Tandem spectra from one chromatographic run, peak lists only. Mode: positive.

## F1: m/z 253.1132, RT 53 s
peaks = [
    (99.986, 9),
    (103.051, 28),
    (110.020, 5),
    (110.069, 7),
    (112.084, 7),
    (115.959, 9),
    (120.078, 100),
    (121.082, 15),
    (121.097, 6),
    (130.079, 5),
    (131.046, 9),
    (136.081, 5),
    (140.067, 5),
    (141.950, 5),
    (144.078, 17),
    (145.070, 6),
    (146.092, 6),
    (148.107, 21),
    (149.057, 10),
    (149.110, 8),
    (151.981, 6),
    (162.087, 7),
    (165.038, 5),
    (166.082, 42),
    (167.085, 9),
    (167.913, 5),
    (175.119, 13),
    (207.110, 10)
]

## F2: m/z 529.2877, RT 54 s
peaks = [
    (141.060, 12),
    (142.876, 8),
    (157.135, 7),
    (167.081, 7),
    (171.146, 47),
    (172.150, 9),
    (173.086, 15),
    (184.101, 13),
    (196.054, 8),
    (199.105, 29),
    (199.139, 40),
    (212.103, 19),
    (214.113, 11),
    (217.114, 100),
    (218.117, 12),
    (221.049, 8),
    (252.127, 6),
    (255.092, 20),
    (296.120, 9),
    (297.099, 23),
    (298.104, 13),
    (302.009, 7),
    (313.143, 16),
    (313.180, 12),
    (314.129, 16),
    (315.129, 7),
    (331.153, 28),
    (511.287, 6)
]

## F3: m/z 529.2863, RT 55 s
peaks = [
    (113.104, 5),
    (144.117, 6),
    (169.090, 9),
    (171.145, 33),
    (195.072, 11),
    (199.140, 29),
    (201.083, 9),
    (205.079, 7),
    (212.099, 15),
    (213.078, 8),
    (214.113, 12),
    (217.081, 8),
    (217.114, 100),
    (218.115, 14),
    (227.099, 5),
    (240.090, 7),
    (248.263, 6),
    (255.095, 15),
    (276.126, 6),
    (297.105, 22),
    (313.146, 14),
    (313.182, 10),
    (314.130, 14),
    (329.145, 6),
    (331.155, 18),
    (419.183, 6),
    (423.181, 6),
    (441.191, 10)
]

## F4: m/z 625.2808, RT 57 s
peaks = [
    (136.076, 4),
    (187.068, 3),
    (204.975, 3),
    (235.142, 6),
    (244.093, 3),
    (245.939, 2),
    (247.932, 4),
    (287.946, 3),
    (290.928, 3),
    (291.935, 4),
    (292.926, 2),
    (331.948, 2),
    (345.142, 2),
    (349.963, 2),
    (393.968, 4),
    (411.978, 5),
    (413.973, 5),
    (415.969, 4),
    (455.988, 7),
    (456.989, 3),
    (475.987, 4),
    (477.991, 9),
    (540.005, 19),
    (541.006, 5),
    (542.008, 2),
    (558.016, 6),
    (622.029, 100),
    (623.031, 41)
]

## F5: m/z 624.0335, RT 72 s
peaks = [
    (289.940, 1),
    (291.938, 1),
    (311.945, 1),
    (331.955, 2),
    (333.950, 1),
    (351.960, 1),
    (371.965, 1),
    (373.961, 1),
    (393.969, 3),
    (395.964, 1),
    (413.975, 2),
    (415.972, 2),
    (455.987, 3),
    (457.978, 1),
    (475.994, 3),
    (477.989, 5),
    (540.005, 15),
    (541.008, 2),
    (558.016, 4),
    (622.029, 100),
    (624.033, 3)
]

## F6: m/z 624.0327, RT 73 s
peaks = [
    (125.991, 1),
    (147.077, 1),
    (269.935, 2),
    (290.924, 1),
    (291.941, 1),
    (331.952, 3),
    (351.959, 2),
    (391.977, 1),
    (393.970, 4),
    (395.963, 2),
    (413.974, 2),
    (415.972, 1),
    (455.986, 3),
    (475.990, 4),
    (477.986, 8),
    (540.006, 14),
    (541.012, 2),
    (558.015, 5),
    (622.030, 100),
    (624.032, 3)
]

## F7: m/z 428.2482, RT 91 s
peaks = [
    (99.882, 15),
    (110.069, 12),
    (129.065, 21),
    (141.063, 16),
    (148.077, 12),
    (152.107, 12),
    (164.119, 13),
    (169.133, 25),
    (186.096, 13),
    (187.105, 100),
    (195.041, 12),
    (196.143, 31),
    (197.127, 32),
    (198.134, 16),
    (213.166, 14),
    (214.153, 72),
    (219.016, 16),
    (222.086, 13),
    (224.137, 25),
    (229.154, 15),
    (237.053, 15),
    (252.104, 16),
    (266.935, 15),
    (280.114, 13),
    (300.131, 18),
    (331.221, 20),
    (376.226, 15),
    (394.163, 14)
]

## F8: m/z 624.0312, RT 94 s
peaks = [
    (248.979, 1),
    (269.935, 1),
    (289.942, 2),
    (290.928, 1),
    (331.953, 2),
    (351.958, 2),
    (352.944, 1),
    (353.950, 1),
    (393.971, 4),
    (413.974, 3),
    (415.970, 2),
    (455.985, 3),
    (475.992, 5),
    (477.989, 6),
    (540.006, 12),
    (541.006, 3),
    (558.015, 4),
    (622.029, 100),
    (624.032, 3)
]

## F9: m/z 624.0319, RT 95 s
peaks = [
    (269.938, 1),
    (287.948, 1),
    (289.942, 2),
    (290.927, 1),
    (291.938, 1),
    (331.953, 3),
    (351.961, 2),
    (373.966, 2),
    (393.970, 4),
    (413.975, 3),
    (415.974, 3),
    (455.987, 3),
    (475.992, 4),
    (477.989, 6),
    (540.005, 14),
    (541.006, 2),
    (558.014, 5),
    (622.029, 100),
    (624.031, 3)
]

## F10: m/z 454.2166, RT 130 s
peaks = [
    (112.087, 14),
    (115.089, 13),
    (117.065, 22),
    (120.079, 43),
    (127.049, 12),
    (136.073, 21),
    (138.016, 12),
    (143.082, 12),
    (145.063, 46),
    (157.105, 14),
    (164.033, 12),
    (170.089, 18),
    (171.075, 16),
    (188.101, 16),
    (216.096, 14),
    (221.127, 24),
    (231.112, 30),
    (241.093, 16),
    (245.113, 100),
    (255.112, 13),
    (256.089, 14),
    (259.106, 15),
    (287.149, 34),
    (304.177, 14),
    (305.171, 12),
    (350.673, 17),
    (384.190, 19),
    (401.213, 34)
]

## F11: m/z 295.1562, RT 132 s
peaks = [
    (91.051, 8),
    (107.044, 1),
    (109.060, 1),
    (110.068, 1),
    (118.060, 3),
    (119.045, 20),
    (120.048, 3),
    (121.060, 2),
    (129.098, 2),
    (136.071, 100),
    (137.074, 11),
    (138.075, 2),
    (147.038, 1)
]

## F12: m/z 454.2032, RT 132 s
peaks = [
    (112.082, 22),
    (116.065, 22),
    (117.060, 31),
    (120.077, 56),
    (129.100, 24),
    (136.071, 42),
    (137.076, 21),
    (144.066, 23),
    (145.055, 21),
    (157.093, 22),
    (162.085, 23),
    (166.085, 26),
    (171.069, 44),
    (188.094, 31),
    (199.100, 23),
    (212.058, 22),
    (216.088, 29),
    (221.121, 31),
    (227.097, 23),
    (229.146, 24),
    (231.108, 27),
    (245.104, 100),
    (247.108, 21),
    (253.091, 22),
    (287.141, 82),
    (350.659, 26),
    (384.170, 30),
    (401.204, 42)
]

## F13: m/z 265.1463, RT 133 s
peaks = [
    (96.946, 8),
    (100.040, 9),
    (101.869, 10),
    (103.050, 15),
    (110.064, 13),
    (113.105, 8),
    (113.959, 8),
    (119.084, 9),
    (120.077, 100),
    (121.081, 14),
    (130.059, 15),
    (131.044, 12),
    (138.105, 9),
    (139.083, 16),
    (141.095, 15),
    (146.055, 8),
    (149.056, 11),
    (149.128, 9),
    (166.081, 37),
    (167.082, 12),
    (172.110, 15),
    (177.047, 8),
    (179.046, 8),
    (181.129, 10),
    (209.079, 14),
    (229.195, 11),
    (247.131, 9),
    (253.158, 11)
]

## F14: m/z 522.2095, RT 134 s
peaks = [
    (101.061, 39),
    (136.062, 42),
    (140.067, 62),
    (147.060, 32),
    (152.040, 36),
    (158.075, 30),
    (168.061, 56),
    (169.043, 59),
    (187.090, 59),
    (198.069, 44),
    (237.109, 63),
    (241.058, 42),
    (254.136, 34),
    (255.083, 34),
    (256.067, 52),
    (258.080, 32),
    (272.145, 34),
    (287.108, 37),
    (298.115, 45),
    (384.110, 33),
    (384.148, 100),
    (385.218, 37),
    (401.176, 90),
    (448.691, 38),
    (513.203, 42),
    (514.203, 36),
    (514.248, 71),
    (515.252, 34)
]

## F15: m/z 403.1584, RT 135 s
peaks = [
    (110.060, 79),
    (120.068, 55),
    (127.077, 30),
    (129.088, 100),
    (136.063, 73),
    (147.098, 28),
    (156.061, 36),
    (165.040, 35),
    (166.043, 27),
    (171.063, 39),
    (171.096, 25),
    (173.113, 26),
    (183.132, 30),
    (185.073, 27),
    (187.125, 32),
    (193.079, 26),
    (197.109, 48),
    (217.058, 26),
    (225.084, 28),
    (225.148, 26),
    (241.106, 36),
    (244.077, 29),
    (259.080, 26),
    (277.117, 55),
    (278.116, 27),
    (294.140, 54),
    (319.137, 25),
    (401.246, 39)
]

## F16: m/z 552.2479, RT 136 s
peaks = [
    (102.043, 14),
    (110.059, 15),
    (129.090, 96),
    (130.093, 13),
    (133.047, 69),
    (136.062, 42),
    (171.095, 28),
    (215.115, 13),
    (222.101, 21),
    (229.097, 35),
    (240.112, 100),
    (242.171, 13),
    (244.070, 16),
    (246.118, 28),
    (258.120, 33),
    (272.096, 15),
    (283.078, 13),
    (292.113, 13),
    (295.135, 24),
    (320.128, 26),
    (398.092, 13),
    (403.158, 17),
    (421.170, 32),
    (422.165, 16),
    (423.215, 13),
    (534.242, 17),
    (543.244, 13),
    (552.246, 37)
]

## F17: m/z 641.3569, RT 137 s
peaks = [
    (129.095, 11),
    (136.066, 7),
    (155.108, 13),
    (185.117, 9),
    (197.150, 11),
    (198.113, 8),
    (214.177, 10),
    (215.125, 63),
    (216.125, 11),
    (224.161, 11),
    (269.145, 25),
    (295.108, 11),
    (295.195, 17),
    (299.152, 19),
    (312.136, 9),
    (313.205, 25),
    (314.207, 8),
    (323.182, 8),
    (329.162, 13),
    (365.198, 16),
    (382.221, 31),
    (383.223, 9),
    (399.245, 7),
    (410.213, 56),
    (411.216, 14),
    (427.238, 29),
    (507.258, 8),
    (641.356, 100)
]

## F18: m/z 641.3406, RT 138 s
peaks = [
    (120.069, 11),
    (129.091, 26),
    (136.064, 11),
    (153.088, 13),
    (155.103, 12),
    (186.068, 12),
    (187.126, 11),
    (197.146, 11),
    (215.120, 89),
    (216.121, 13),
    (224.156, 15),
    (253.096, 16),
    (269.138, 21),
    (278.163, 9),
    (295.103, 9),
    (296.103, 10),
    (312.123, 19),
    (313.193, 29),
    (314.202, 11),
    (329.153, 15),
    (365.188, 9),
    (382.211, 26),
    (383.215, 17),
    (410.203, 30),
    (411.204, 15),
    (427.224, 22),
    (524.269, 10),
    (641.340, 100)
]

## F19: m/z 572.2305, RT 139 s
peaks = [
    (110.062, 37),
    (120.070, 20),
    (127.075, 14),
    (129.092, 11),
    (136.062, 15),
    (145.048, 15),
    (155.067, 19),
    (156.063, 100),
    (171.059, 13),
    (172.055, 12),
    (199.093, 15),
    (201.103, 12),
    (211.087, 11),
    (212.084, 24),
    (213.085, 11),
    (215.122, 16),
    (217.061, 12),
    (228.084, 12),
    (228.116, 16),
    (229.134, 31),
    (230.093, 18),
    (231.077, 37),
    (247.088, 11),
    (255.124, 15),
    (259.083, 12),
    (329.152, 14),
    (357.145, 18),
    (572.233, 18)
]

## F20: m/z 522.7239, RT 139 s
peaks = [
    (129.090, 26),
    (136.062, 100),
    (158.076, 28),
    (164.040, 30),
    (167.072, 25),
    (169.082, 43),
    (171.061, 29),
    (173.114, 29),
    (175.102, 60),
    (181.042, 28),
    (182.064, 34),
    (186.106, 27),
    (187.091, 53),
    (197.076, 29),
    (201.106, 29),
    (214.099, 29),
    (215.121, 53),
    (216.078, 41),
    (226.061, 27),
    (231.074, 26),
    (243.112, 27),
    (244.069, 56),
    (251.127, 25),
    (255.122, 84),
    (272.147, 62),
    (300.092, 26),
    (327.090, 25),
    (486.259, 36)
]

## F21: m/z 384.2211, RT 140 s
peaks = [
    (110.067, 38),
    (120.075, 16),
    (126.049, 9),
    (129.097, 73),
    (136.069, 25),
    (143.111, 9),
    (147.038, 11),
    (147.106, 22),
    (156.069, 22),
    (157.128, 15),
    (173.084, 25),
    (195.103, 14),
    (201.079, 14),
    (202.084, 11),
    (202.109, 15),
    (215.132, 11),
    (226.114, 12),
    (226.147, 20),
    (227.093, 13),
    (240.123, 14),
    (244.118, 11),
    (244.156, 100),
    (245.156, 10),
    (251.092, 15),
    (272.112, 14),
    (296.145, 9),
    (337.132, 9),
    (341.204, 57)
]

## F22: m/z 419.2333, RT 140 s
peaks = [
    (98.056, 11),
    (110.066, 28),
    (116.066, 16),
    (120.075, 13),
    (127.045, 29),
    (129.061, 18),
    (129.097, 44),
    (136.068, 36),
    (141.059, 14),
    (143.076, 25),
    (146.056, 14),
    (156.072, 11),
    (157.089, 19),
    (159.082, 27),
    (160.086, 12),
    (161.085, 73),
    (171.069, 43),
    (173.121, 100),
    (187.101, 12),
    (188.063, 22),
    (189.079, 37),
    (191.077, 25),
    (201.114, 35),
    (203.131, 21),
    (205.090, 16),
    (231.162, 44),
    (243.123, 11),
    (284.147, 21)
]

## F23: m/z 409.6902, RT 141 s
peaks = [
    (102.051, 30),
    (110.067, 51),
    (120.075, 84),
    (129.096, 92),
    (130.080, 36),
    (132.076, 41),
    (136.070, 100),
    (143.111, 77),
    (155.075, 44),
    (159.085, 83),
    (160.088, 34),
    (165.045, 37),
    (170.052, 52),
    (173.084, 54),
    (175.113, 34),
    (182.073, 37),
    (200.132, 42),
    (201.081, 43),
    (201.116, 81),
    (207.107, 28),
    (209.080, 36),
    (211.110, 28),
    (215.129, 60),
    (245.067, 33),
    (274.108, 46),
    (288.157, 33),
    (316.105, 39),
    (333.174, 48)
]

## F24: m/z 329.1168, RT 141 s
peaks = [
    (120.074, 63),
    (135.046, 17),
    (136.066, 17),
    (147.048, 20),
    (149.062, 32),
    (150.070, 24),
    (151.079, 27),
    (161.062, 42),
    (163.075, 18),
    (164.085, 21),
    (165.059, 17),
    (175.076, 20),
    (176.084, 36),
    (177.093, 19),
    (181.049, 30),
    (187.076, 32),
    (188.082, 21),
    (196.071, 19),
    (204.077, 17),
    (205.086, 25),
    (207.066, 25),
    (211.057, 52),
    (226.083, 19),
    (229.141, 100),
    (233.078, 50),
    (235.094, 20),
    (253.103, 26),
    (279.081, 77)
]

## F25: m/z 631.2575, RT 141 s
peaks = [
    (103.049, 8),
    (117.060, 10),
    (132.093, 9),
    (171.101, 7),
    (172.060, 8),
    (186.079, 11),
    (186.111, 16),
    (187.097, 12),
    (187.132, 11),
    (201.111, 10),
    (210.076, 8),
    (215.088, 8),
    (216.086, 8),
    (217.068, 9),
    (229.141, 100),
    (230.143, 14),
    (241.068, 13),
    (243.121, 8),
    (256.077, 24),
    (259.079, 11),
    (274.087, 9),
    (278.096, 8),
    (285.143, 7),
    (315.150, 15),
    (328.099, 9),
    (374.134, 7),
    (385.108, 11),
    (403.126, 9)
]

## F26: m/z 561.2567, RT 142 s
peaks = [
    (110.065, 22),
    (120.072, 21),
    (129.095, 68),
    (136.067, 44),
    (138.048, 22),
    (143.108, 22),
    (147.069, 25),
    (173.081, 20),
    (183.101, 30),
    (185.046, 26),
    (187.096, 44),
    (199.060, 28),
    (201.111, 25),
    (202.070, 97),
    (203.079, 23),
    (215.090, 27),
    (215.127, 59),
    (216.084, 31),
    (226.105, 20),
    (229.139, 24),
    (230.100, 18),
    (231.086, 22),
    (244.078, 25),
    (258.092, 24),
    (314.081, 48),
    (331.106, 100),
    (332.107, 26),
    (444.178, 20)
]

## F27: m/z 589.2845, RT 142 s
peaks = [
    (120.075, 33),
    (129.096, 44),
    (136.067, 40),
    (141.092, 49),
    (159.103, 34),
    (169.087, 100),
    (171.063, 34),
    (183.100, 27),
    (186.077, 30),
    (187.062, 30),
    (187.095, 59),
    (187.135, 41),
    (199.097, 31),
    (205.072, 39),
    (215.126, 87),
    (216.127, 25),
    (240.120, 85),
    (242.134, 28),
    (244.117, 26),
    (245.098, 26),
    (249.108, 37),
    (277.101, 42),
    (302.119, 49),
    (316.148, 36),
    (359.183, 36),
    (387.178, 46),
    (401.178, 31),
    (520.210, 25)
]

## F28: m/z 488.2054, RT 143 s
peaks = [
    (110.056, 16),
    (120.065, 15),
    (129.049, 25),
    (129.086, 36),
    (132.084, 29),
    (136.057, 29),
    (143.098, 36),
    (161.071, 25),
    (167.059, 51),
    (171.089, 26),
    (183.087, 29),
    (189.060, 20),
    (195.049, 62),
    (200.113, 33),
    (201.096, 35),
    (212.075, 100),
    (213.059, 35),
    (219.104, 17),
    (228.104, 18),
    (230.081, 66),
    (231.074, 17),
    (240.066, 63),
    (241.050, 34),
    (245.152, 18),
    (258.073, 51),
    (339.122, 32),
    (357.127, 35),
    (470.199, 29)
]

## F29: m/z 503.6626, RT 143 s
peaks = [
    (101.056, 16),
    (129.084, 15),
    (130.031, 9),
    (132.084, 14),
    (136.056, 14),
    (141.082, 14),
    (143.099, 12),
    (145.041, 17),
    (156.081, 17),
    (157.074, 10),
    (157.112, 9),
    (167.057, 9),
    (185.068, 9),
    (187.081, 13),
    (199.082, 11),
    (201.096, 100),
    (202.097, 12),
    (203.075, 67),
    (214.073, 9),
    (215.109, 24),
    (216.066, 10),
    (229.086, 23),
    (230.083, 16),
    (242.116, 10),
    (246.055, 9),
    (272.088, 10),
    (343.097, 14),
    (357.129, 23)
]

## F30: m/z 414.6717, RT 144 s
peaks = [
    (102.041, 18),
    (104.039, 30),
    (110.056, 55),
    (120.065, 36),
    (129.084, 93),
    (130.088, 18),
    (136.058, 55),
    (141.083, 16),
    (155.062, 17),
    (155.098, 23),
    (156.080, 24),
    (157.113, 31),
    (158.078, 88),
    (159.080, 21),
    (160.076, 18),
    (165.031, 17),
    (175.096, 16),
    (182.058, 22),
    (183.088, 33),
    (187.047, 16),
    (187.085, 18),
    (201.095, 58),
    (203.093, 100),
    (204.097, 35),
    (212.069, 16),
    (215.108, 31),
    (226.087, 18),
    (240.100, 25)
]

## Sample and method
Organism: Homo sapiens
Mass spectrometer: maXis
Preparation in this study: C18 reversed-phase LC-MS/MS, positive polarity, maXis instrument.
Run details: material: stool; clinical group: inflammatory bowel disease; method: C18 LC-MS/MS, positive mode, maXis
Dataset: IBD Biobank Stool Samples - C18-LC-MS/MS Positive Polarity
Tags: Human, IBD, Stool
Accession: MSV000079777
